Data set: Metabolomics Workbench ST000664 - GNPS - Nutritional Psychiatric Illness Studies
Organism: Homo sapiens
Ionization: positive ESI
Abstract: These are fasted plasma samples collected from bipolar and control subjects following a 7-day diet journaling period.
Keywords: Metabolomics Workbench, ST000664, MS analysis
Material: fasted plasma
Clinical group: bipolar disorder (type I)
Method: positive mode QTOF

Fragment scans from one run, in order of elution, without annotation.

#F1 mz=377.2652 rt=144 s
98.9760=1,
195.0371=2,
195.1212=1,
214.9478=1,
256.9650=13,
274.9741=2,
295.1957=4,
299.1779=1,
313.2052=1,
317.1840=1,
342.3039=1,
377.2668=100

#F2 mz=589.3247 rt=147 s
59.0632=16,
395.0704=1,
488.2835=1,
531.2765=2,
546.3465=1,
587.4597=1,
589.3251=100

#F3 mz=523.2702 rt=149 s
59.0622=15,
89.0606=1,
104.1074=2,
184.0749=7,
195.0334=2,
217.0186=1,
235.1549=1,
239.9983=2,
241.0063=2,
313.1378=2,
321.2098=2,
327.1997=5,
345.2550=3,
403.2112=47,
421.2363=3,
451.3978=2,
459.4122=1,
463.1467=1,
463.2386=10,
463.2773=1,
479.2195=3,
479.2562=1,
487.4135=3,
505.3463=3,
505.3962=3,
505.4228=6,
505.4485=1,
506.3661=9,
523.2718=100

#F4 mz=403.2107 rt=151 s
217.0177=3,
321.2065=23,
339.2291=2,
343.2047=15,
362.2401=2,
385.2777=2,
403.2129=100

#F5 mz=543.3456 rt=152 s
86.0985=1,
104.1070=6,
133.0883=1,
162.9465=1,
180.9617=1,
184.0722=2,
192.9518=1,
217.0163=1,
296.0605=1,
301.2133=1,
321.2076=1,
321.2412=1,
328.2009=1,
341.3072=5,
346.0088=1,
379.2533=2,
418.0216=1,
443.2163=1,
447.2119=1,
447.2978=4,
459.2079=3,
483.1871=1,
483.2001=1,
503.2368=1,
506.2891=2,
506.3602=13,
513.8057=4,
543.3416=100

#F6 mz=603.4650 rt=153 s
321.2098=100,
339.2208=15,
603.4634=73

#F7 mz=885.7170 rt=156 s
321.2108=45,
339.2213=8,
603.4637=100,
825.5036=2,
885.7231=19

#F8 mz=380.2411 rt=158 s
89.0621=1,
133.0958=1,
149.0242=4,
150.0251=2,
153.0230=2,
195.0330=1,
195.1251=5,
217.0197=2,
218.0176=1,
219.0567=1,
222.1488=2,
251.0472=5,
256.9678=1,
259.9586=1,
264.2696=2,
321.2099=100,
322.2100=5,
338.9661=2,
339.1843=5,
339.2219=15,
339.3042=1,
345.2004=1,
363.3125=6

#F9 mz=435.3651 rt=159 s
59.0608=8,
59.0745=1,
89.0582=5,
89.0713=1,
116.9663=4,
133.0864=14,
151.0960=3,
195.0227=1,
195.0372=6,
217.0209=3,
239.1470=41,
241.0997=2,
253.0956=4,
314.9876=9,
314.9991=4,
353.2654=7,
375.0027=1,
375.0178=4,
400.3228=3,
417.3356=10,
435.3586=100

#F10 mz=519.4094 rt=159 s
59.0726=12,
217.1893=6,
239.1588=100,
303.2260=60,
336.2027=15,
460.2664=25,
501.3739=9,
501.3992=27,
502.4063=44

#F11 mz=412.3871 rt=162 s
59.0628=58,
73.0656=1,
100.1149=3,
133.0659=1,
149.0198=2,
151.1560=2,
179.0816=2,
217.0179=18,
218.0157=9,
251.0018=2,
269.1866=1,
281.1646=5,
292.9958=7,
352.0432=2,
353.2612=13,
395.3908=7,
412.3888=100

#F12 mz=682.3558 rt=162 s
393.0796=1,
525.1697=1,
525.2020=1,
581.2442=12,
620.2993=1,
637.3002=19,
659.2910=5,
665.4798=1,
682.3599=100

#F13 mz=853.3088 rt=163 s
217.0178=27,
217.0439=1,
217.1042=1,
638.2950=1,
659.2864=53,
659.3557=1,
660.2602=3,
735.2850=5,
793.3210=4,
853.3154=100

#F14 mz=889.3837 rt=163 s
59.0631=8,
116.9663=1,
195.0367=31,
253.0897=100,
659.2886=2,
695.3563=22,
831.3314=3

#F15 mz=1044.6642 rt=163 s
195.1233=24,
391.2092=1,
391.3421=53,
408.3674=100,
581.2487=1,
637.3014=7,
654.3164=1,
659.2943=6,
974.9136=2,
984.5038=1,
1014.4817=1,
1044.6544=9

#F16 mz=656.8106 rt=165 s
337.0251=1,
338.0264=2,
339.0288=1,
393.0887=1,
394.0880=2,
395.0897=2,
470.1326=1,
471.1246=2,
525.1816=2,
526.1831=4,
527.1863=8,
528.1926=1,
581.2427=8,
582.2527=8,
583.2476=36,
584.2488=6,
637.3063=22,
638.3032=3,
639.3098=100,
640.3096=21,
654.3292=4,
656.8066=6

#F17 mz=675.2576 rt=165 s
267.1252=10,
268.1256=4,
323.1846=11,
324.1852=8,
324.2053=1,
379.2634=2,
380.2466=2,
415.1718=4,
416.1669=4,
416.1855=5,
433.1826=6,
434.1626=1,
434.1950=6,
471.2382=6,
472.2213=3,
472.2464=4,
489.2319=2,
489.2608=3,
490.2527=11,
527.3040=7,
528.2685=2,
528.3044=10,
545.2977=4,
545.3284=4,
546.3146=21,
601.3552=2,
602.3733=13,
637.3130=5,
638.2944=2,
638.3232=2,
640.4133=3,
640.4365=2,
654.3397=2,
658.4230=3,
658.4418=4,
675.2593=100

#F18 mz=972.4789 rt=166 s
525.1818=2,
581.2420=15,
637.3044=100,
638.3083=2,
654.3304=25,
972.4803=16

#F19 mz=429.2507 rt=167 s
295.1944=100,
309.2088=2,
313.2052=19,
339.2142=1,
369.2292=12,
387.2402=1,
411.3488=2,
429.2527=83

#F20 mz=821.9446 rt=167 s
313.2767=1,
353.2636=2,
525.1807=3,
581.2419=16,
637.3004=87,
638.3051=3,
639.3082=1,
648.3005=3,
654.3315=19,
656.8070=21,
657.3284=2,
659.2851=100,
660.2859=2,
821.9518=6

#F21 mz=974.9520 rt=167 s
337.2949=2,
338.3009=3,
525.1830=4,
581.2416=22,
582.2497=3,
583.2416=2,
637.3039=100,
638.3101=11,
639.2767=1,
639.2969=7,
639.3182=6,
640.3156=5,
642.3233=1,
643.2975=3,
644.3222=10,
644.4785=1,
654.3270=18,
657.3456=1,
659.2860=74,
659.3380=2,
660.2790=5,
662.3358=3,
966.4346=5,
974.9574=65

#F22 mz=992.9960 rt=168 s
59.0611=1,
525.1921=2,
581.2328=13,
637.3004=100,
654.3302=37,
659.2722=17,
659.2974=4,
660.2827=12,
660.3150=6,
661.2594=3,
661.2906=21,
661.3212=8,
662.2979=23,
662.5031=4,
662.5461=10,
695.3627=69,
992.9957=10

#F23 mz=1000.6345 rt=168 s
89.0653=2,
151.0968=46,
347.3141=57,
364.3423=100,
368.7726=2,
637.3058=3,
654.3195=2,
659.2902=2,
669.4122=3,
669.8907=3,
670.3821=2,
670.4073=4,
879.4797=6,
880.4593=3,
1000.6479=34

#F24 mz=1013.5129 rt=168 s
352.7498=3,
353.2376=19,
353.2666=87,
376.3177=7,
376.3375=6,
516.4025=19,
517.3811=13,
517.4077=7,
517.8981=8,
581.2451=8,
623.1354=8,
637.2908=100,
654.3602=13,
683.0245=9,
683.3613=29,
683.5225=4,
683.5439=61,
695.3427=22,
695.3650=36,
736.4064=88,
736.4348=29,
893.2607=44,
974.9401=15

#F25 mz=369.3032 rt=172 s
59.0638=3,
149.0288=3,
295.1933=100,
309.2114=21,
313.2025=28,
327.0725=5,
327.2237=3,
334.2017=5,
352.3302=3

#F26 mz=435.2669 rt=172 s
104.9921=9,
137.0220=1,
195.0332=3,
253.0865=2,
301.2079=7,
314.9844=5,
353.2670=100,
355.3394=1,
375.2497=19,
400.3243=1,
435.2654=22

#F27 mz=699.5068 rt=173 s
130.9991=1,
295.1935=35,
313.2017=16,
351.2129=2,
368.2393=1,
368.2606=3,
369.0291=1,
369.2373=28,
369.2772=1,
369.3014=1,
387.2436=30,
405.2444=1,
405.2654=2,
429.2372=2,
429.2580=3,
461.2869=6,
505.4001=1,
607.4565=31,
625.4149=2,
625.4675=36,
625.8156=1,
639.1559=4,
639.4468=3,
639.4874=14,
663.4449=1,
682.4893=4,
682.5225=1,
699.5033=100

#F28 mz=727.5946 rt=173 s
59.0630=12,
116.9684=2,
195.0386=19,
196.0352=5,
196.0509=2,
253.0878=10,
397.0582=1,
397.2464=12,
431.1989=1,
533.2962=20,
533.3525=1,
533.4037=2,
727.5978=100

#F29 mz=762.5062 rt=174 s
184.0760=1,
295.1952=13,
296.2098=1,
313.2086=4,
369.2280=7,
387.2365=2,
430.2701=1,
432.2267=60,
450.2394=4,
534.8703=1,
607.4360=2,
608.4702=3,
625.4679=1,
626.4828=2,
699.5098=6,
700.5009=4,
700.5302=4,
762.5034=100

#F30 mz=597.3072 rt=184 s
59.0630=12,
139.1119=1,
195.0347=1,
263.2312=1,
263.2484=1,
281.2451=4,
299.2606=1,
317.2765=2,
319.2259=1,
403.3705=1,
412.8805=1,
419.3881=1,
463.2056=1,
526.4738=1,
535.1970=1,
537.2227=1,
537.2788=1,
544.4800=2,
561.4695=2,
562.4827=7,
562.5071=2,
579.4419=1,
579.4910=3,
580.4446=1,
580.4999=3,
595.5607=1,
597.3064=100
